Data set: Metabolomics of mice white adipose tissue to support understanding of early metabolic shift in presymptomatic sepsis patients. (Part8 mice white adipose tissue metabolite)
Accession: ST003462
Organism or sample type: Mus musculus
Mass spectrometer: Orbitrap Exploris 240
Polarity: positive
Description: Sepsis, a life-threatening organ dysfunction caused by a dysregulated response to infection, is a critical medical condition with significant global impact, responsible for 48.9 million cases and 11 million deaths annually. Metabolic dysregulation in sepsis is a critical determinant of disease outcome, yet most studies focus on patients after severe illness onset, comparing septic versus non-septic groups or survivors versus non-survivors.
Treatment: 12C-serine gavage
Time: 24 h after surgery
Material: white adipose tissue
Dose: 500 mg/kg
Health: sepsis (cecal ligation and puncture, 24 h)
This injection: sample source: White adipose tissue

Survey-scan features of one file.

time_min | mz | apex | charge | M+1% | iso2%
13.69 | 129.048 | 7.2e4 | - | - | -
13.69 | 320.920 | 7.0e4 | - | - | -
13.69 | 207.159 | 6.2e4 | - | - | -
13.69 | 73.969 | 5.8e4 | - | - | -
13.70 | 268.227 | 6.4e4 | - | - | -
13.71 | 97.101 | 6.9e4 | - | - | -
13.71 | 532.710 | 6.8e4 | - | - | -
13.71 | 153.127 | 6.4e4 | - | - | -
13.71 | 380.301 | 5.9e4 | - | - | -
13.72 | 480.390 | 9.1e4 | - | - | -
13.72 | 291.195 | 7.2e4 | - | - | -
13.73 | 672.525 | 1.4e5 | - | - | -
13.73 | 270.279 | 9.6e4 | - | - | -
13.73 | 244.227 | 7.9e4 | - | - | -
13.73 | 88.022 | 7.5e4 | - | - | -
13.73 | 233.175 | 6.9e4 | - | - | -
13.73 | 365.303 | 6.7e4 | - | - | -
13.73 | 326.147 | 6.6e4 | - | - | -
13.73 | 384.838 | 6.0e4 | - | - | -
13.74 | 361.222 | 7.5e4 | - | - | -
13.74 | 551.346 | 7.5e4 | - | - | -
13.74 | 197.117 | 7.2e4 | - | - | -
13.74 | 448.350 | 6.4e4 | - | - | -
13.74 | 253.946 | 6.3e4 | - | - | -
13.74 | 67.054 | 6.2e4 | - | - | -
13.74 | 200.164 | 6.1e4 | - | - | -
13.75 | 366.373 | 2.8e5 | - | - | -
13.75 | 521.773 | 8.7e4 | - | - | -
13.75 | 543.842 | 8.0e4 | - | - | -
13.76 | 379.282 | 1.0e5 | - | - | -
13.76 | 570.457 | 8.4e4 | - | - | -
13.76 | 177.956 | 7.6e4 | - | - | -
13.77 | 628.499 | 1.8e5 | 1 | 44 | -
13.77 | 215.126 | 8.2e4 | - | - | -
13.77 | 388.355 | 6.9e4 | - | - | -
13.77 | 184.133 | 6.6e4 | - | - | -
13.77 | 595.371 | 6.3e4 | - | - | -
13.77 | 168.102 | 6.3e4 | - | - | -
13.77 | 96.044 | 6.1e4 | - | - | -
13.79 | 422.311 | 6.8e4 | - | - | -
13.79 | 337.932 | 6.5e4 | - | - | -
13.79 | 328.011 | 6.5e4 | - | - | -
13.79 | 230.183 | 6.3e4 | - | - | -
13.79 | 218.211 | 6.3e4 | - | - | -
13.80 | 760.464 | 7.0e4 | - | - | -
13.80 | 804.489 | 6.3e4 | - | - | -
13.80 | 207.174 | 5.8e4 | - | - | -
13.80 | 357.300 | 5.8e4 | - | - | -
13.81 | 631.392 | 8.2e4 | - | - | -
13.81 | 119.086 | 6.7e4 | - | - | -
13.81 | 529.332 | 6.7e4 | - | - | -
13.81 | 150.112 | 6.4e4 | - | - | -
13.82 | 481.890 | 7.7e4 | - | - | -
13.82 | 148.977 | 6.7e4 | - | - | -
13.83 | 340.394 | 1.2e5 | - | - | -
13.83 | 281.246 | 1.2e5 | - | - | -
13.83 | 587.868 | 8.0e4 | - | - | -
13.83 | 464.431 | 7.9e4 | - | - | -
13.83 | 229.143 | 6.5e4 | - | - | -
13.83 | 265.253 | 6.4e4 | - | - | -
13.83 | 471.795 | 5.9e4 | - | - | -
13.84 | 568.442 | 6.8e4 | - | - | -
13.84 | 85.101 | 6.4e4 | - | - | -
13.84 | 786.601 | 6.2e4 | - | - | -
13.84 | 141.001 | 5.7e4 | - | - | -
13.86 | 489.314 | 7.5e4 | - | - | -
13.86 | 367.376 | 6.1e4 | - | - | -
13.86 | 609.881 | 5.9e4 | - | - | -
13.86 | 614.484 | 5.8e4 | - | - | -
13.87 | 584.473 | 2.5e5 | 1 | 28 | -
13.87 | 158.962 | 6.7e4 | - | - | -
13.87 | 337.272 | 6.5e4 | - | - | -
13.87 | 241.142 | 5.9e4 | - | - | -
13.87 | 256.300 | 5.9e4 | - | - | -
13.88 | 579.361 | 6.6e4 | - | - | -
13.89 | 565.855 | 9.2e4 | - | - | -
13.89 | 196.126 | 6.4e4 | - | - | -
13.91 | 540.447 | 3.0e5 | 1 | 32 | -
13.91 | 84.044 | 9.0e4 | - | - | -
13.91 | 129.048 | 6.9e4 | - | - | -
13.91 | 337.932 | 6.3e4 | - | - | -
13.91 | 148.097 | 5.9e4 | - | - | -
13.92 | 213.185 | 6.6e4 | - | - | -
13.92 | 133.960 | 5.9e4 | - | - | -
13.93 | 89.964 | 7.2e4 | - | - | -
13.93 | 524.416 | 6.5e4 | - | - | -
13.93 | 431.777 | 6.4e4 | - | - | -
13.94 | 308.295 | 1.0e5 | - | - | -
13.94 | 154.123 | 6.8e4 | - | - | -
13.94 | 114.066 | 5.8e4 | - | - | -
13.95 | 543.842 | 8.4e4 | - | - | -
13.95 | 528.768 | 8.1e4 | - | - | -
13.95 | 279.232 | 6.7e4 | - | - | -
13.95 | 93.070 | 5.8e4 | - | - | -
13.96 | 601.374 | 7.0e4 | - | - | -
13.96 | 331.889 | 6.4e4 | - | - | -
13.97 | 521.829 | 9.0e4 | - | - | -
13.97 | 507.794 | 8.7e4 | - | - | -
13.97 | 481.890 | 5.9e4 | - | - | -
13.98 | 496.421 | 3.1e5 | 1 | 30 | -
